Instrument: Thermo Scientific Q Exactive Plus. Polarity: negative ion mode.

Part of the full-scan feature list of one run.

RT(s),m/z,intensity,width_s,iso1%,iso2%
55,187.025,5.3e5,5,-,-
55,99.009,3.7e5,7,-,-
55,186.078,3.1e5,4,-,-
55,230.013,2.9e5,3,-,-
55,214.073,1.9e5,3,-,-
55,215.140,1.6e5,6,-,-
55,304.079,1.6e5,7,-,-
55,171.024,1.5e5,4,-,-
55,206.050,1.5e5,6,-,-
55,288.073,1.3e5,3,-,-
55,279.057,1.2e5,5,-,-
55,245.007,1.2e5,5,-,-
55,242.068,1.1e5,4,-,-
55,214.049,1.0e5,5,-,-
56,188.093,9.9e5,6,11,-
56,241.083,6.8e5,7,13,-
56,338.110,5.6e5,5,15,-
56,122.025,4.9e5,9,-,-
56,211.073,3.0e5,6,-,-
56,262.040,2.4e5,8,-,-
56,277.087,1.7e5,8,-,-
56,336.094,1.2e5,3,-,-
56,359.110,1.2e5,5,-,-
56,135.012,1.1e5,5,-,-
56,184.995,1.0e5,5,-,-
56,94.030,1.0e6,5,-,-
56,125.036,5.5e5,6,-,-
56,157.051,4.5e5,7,-,-
56,184.062,2.3e5,6,-,-
56,243.051,2.0e5,5,-,-
56,203.057,1.5e5,8,-,-
56,242.031,1.3e5,5,-,-
56,253.120,1.0e5,8,-,-
56,155.035,1.0e5,7,-,-
57,112.986,1.1e6,9,-,-
58,173.082,1.9e5,7,-,-
58,261.008,1.7e5,10,-,-
58,169.015,1.5e5,6,-,-
59,218.013,1.1e5,7,-,-
59,179.039,2.1e5,8,-,-
60,207.088,1.2e5,7,-,-
62,164.072,1.0e6,4,-,-
62,116.929,2.5e5,516,-,-
64,174.956,6.6e5,19,3,-
64,160.976,1.3e5,5,-,-
64,159.980,1.1e5,4,12,-
64,145.099,1.1e5,6,-,-
64,130.984,9.8e4,6,-,-
68,190.929,2.2e5,16,-,-
68,187.861,1.0e5,8,-,-
68,158.979,4.0e5,7,-,-
69,146.966,1.7e5,11,-,-
71,88.988,6.8e5,4,-,-
71,207.932,2.5e5,12,-,-
72,235.927,2.4e5,10,5,-
72,146.939,1.5e5,15,-,-
74,115.004,3.2e5,6,-,-
75,369.104,5.2e5,3,-,-
76,204.088,9.9e5,3,-,-
76,119.035,9.5e5,2,-,-
76,187.073,9.0e5,3,-,-
76,229.083,8.2e5,2,-,-
76,207.051,8.0e5,3,10,-
76,307.044,8.0e5,2,-,-
76,315.095,7.9e5,2,-,-
76,180.034,7.6e5,2,18,-
76,175.073,6.4e5,2,-,-
76,172.062,6.0e5,8,-,-
76,349.162,5.9e5,2,-,-
76,154.015,4.9e5,2,-,-
76,225.063,4.9e5,3,-,-
76,193.072,4.5e5,2,-,-
76,206.997,4.5e5,3,-,-
76,173.057,4.4e5,2,-,-
76,515.126,4.3e5,2,-,-
76,355.089,4.3e5,2,-,-
76,399.080,3.8e5,2,-,-
76,152.023,3.8e5,3,-,-
76,204.052,3.7e5,2,-,-
76,201.088,3.7e5,2,-,-
76,228.099,3.7e5,3,-,-
76,114.056,3.6e5,3,-,-
76,187.036,3.5e5,2,-,-
76,323.099,3.5e5,3,-,-
76,295.068,3.5e5,2,-,-
76,305.088,3.4e5,3,-,-
76,126.031,3.4e5,2,-,-
76,418.147,3.4e5,2,-,-
76,247.094,3.4e5,2,-,-
76,116.072,3.4e5,5,-,-
76,327.130,3.3e5,2,-,-
76,216.088,3.3e5,3,-,-
76,419.131,3.3e5,2,-,-
76,190.072,3.3e5,3,-,-
76,407.131,3.2e5,2,-,-
76,366.141,3.2e5,2,-,-
76,311.099,3.2e5,3,-,-
76,221.067,3.2e5,3,-,-
76,231.099,3.1e5,3,-,-
76,219.051,3.0e5,2,-,-
76,171.030,2.9e5,4,-,-
76,132.067,2.8e5,2,-,-
76,264.109,2.8e5,2,-,-
76,280.104,2.8e5,3,-,-
76,192.034,2.8e5,3,-,-
76,158.046,2.8e5,3,-,-
76,275.089,2.7e5,3,-,-
76,354.141,2.7e5,2,-,-
76,413.131,2.7e5,2,-,-
76,395.120,2.5e5,2,-,-
76,173.009,2.5e5,2,-,-
76,222.008,2.5e5,2,-,-
76,220.083,2.4e5,2,-,-
76,184.073,2.4e5,2,-,-
76,237.062,2.3e5,2,-,-
76,143.035,2.3e5,3,-,-
76,442.157,2.3e5,3,-,-
76,181.018,2.2e5,3,-,-
76,209.013,2.2e5,2,-,-
76,322.115,2.2e5,2,-,-
76,224.024,2.1e5,2,-,-
76,93.046,2.1e5,3,-,-
76,187.062,2.1e5,3,-,-
76,347.110,2.0e5,3,-,-
76,324.130,2.0e5,2,-,-
76,110.025,2.0e5,2,-,-
76,267.073,2.0e5,2,-,-
76,245.078,1.9e5,3,-,-
76,236.078,1.9e5,2,-,-
76,353.073,1.9e5,2,-,-
76,301.104,1.9e5,3,-,-
76,319.115,1.9e5,3,-,-
76,116.035,1.9e5,3,-,-
76,405.116,1.9e5,2,-,-
76,134.047,1.9e5,3,-,-
76,265.093,1.9e5,2,-,-
76,234.062,1.8e5,3,-,-
76,188.093,1.8e5,3,-,-
76,281.088,1.8e5,3,-,-
76,217.083,1.8e5,3,-,-
76,208.065,1.7e5,2,-,-
76,171.078,1.7e5,2,-,-
76,233.067,1.7e5,3,-,-
76,309.083,1.6e5,3,-,-
76,294.084,1.6e5,3,-,-
76,112.040,1.6e5,2,-,-
76,332.110,1.6e5,2,-,-
76,144.031,1.6e5,2,-,-
76,165.023,1.6e5,3,-,-
76,325.078,1.5e5,2,-,-
76,216.099,1.5e5,3,-,-
76,242.115,1.5e5,3,-,-
76,244.094,1.5e5,3,-,-
76,234.099,1.4e5,2,-,-
76,310.115,1.4e5,2,-,-
76,275.125,1.4e5,2,-,-
76,484.098,1.4e5,2,-,-
76,185.057,1.4e5,5,-,-
76,473.152,1.4e5,2,-,-
76,276.073,1.4e5,3,-,-
76,387.225,1.4e5,3,-,-
76,353.110,1.3e5,3,-,-
76,261.073,1.3e5,3,-,-
76,305.018,1.3e5,2,-,-
76,190.018,1.2e5,5,-,-
76,248.078,1.2e5,7,-,-
76,305.099,1.2e5,7,-,-
76,325.114,1.2e5,2,-,-
76,235.046,1.2e5,2,-,-
76,257.115,1.2e5,3,-,-
76,185.068,1.2e5,3,-,-
76,173.046,1.2e5,3,-,-
76,265.057,1.2e5,3,-,-
76,131.046,1.1e5,2,-,-
76,203.068,1.1e5,5,-,-
76,220.029,1.1e5,3,-,-
76,262.039,1.1e5,3,-,-
76,371.120,1.1e5,4,-,-
76,262.094,1.0e5,5,-,-
76,341.109,1.0e5,2,-,-
76,485.152,1.0e5,2,-,-
76,189.053,1.0e5,7,-,-
76,280.050,1.0e5,4,-,-
76,249.055,1.0e5,2,-,-
76,98.025,1.0e5,5,-,-
76,288.120,1.0e5,3,-,-
76,306.084,1.0e5,3,-,-
76,291.073,9.9e4,2,-,-
76,293.088,9.8e4,2,-,-
76,171.041,9.8e4,6,-,-
76,256.094,9.8e4,4,-,-
76,346.126,9.7e4,3,-,-
76,176.057,9.6e4,2,-,-
76,531.157,9.5e4,2,-,-
77,225.052,1.2e6,3,11,-
77,243.099,1.1e6,4,10,-
77,289.068,1.1e6,3,-,-
77,350.110,9.1e5,3,-,-
77,160.062,8.6e5,3,-,-
77,159.030,7.8e5,3,-,-
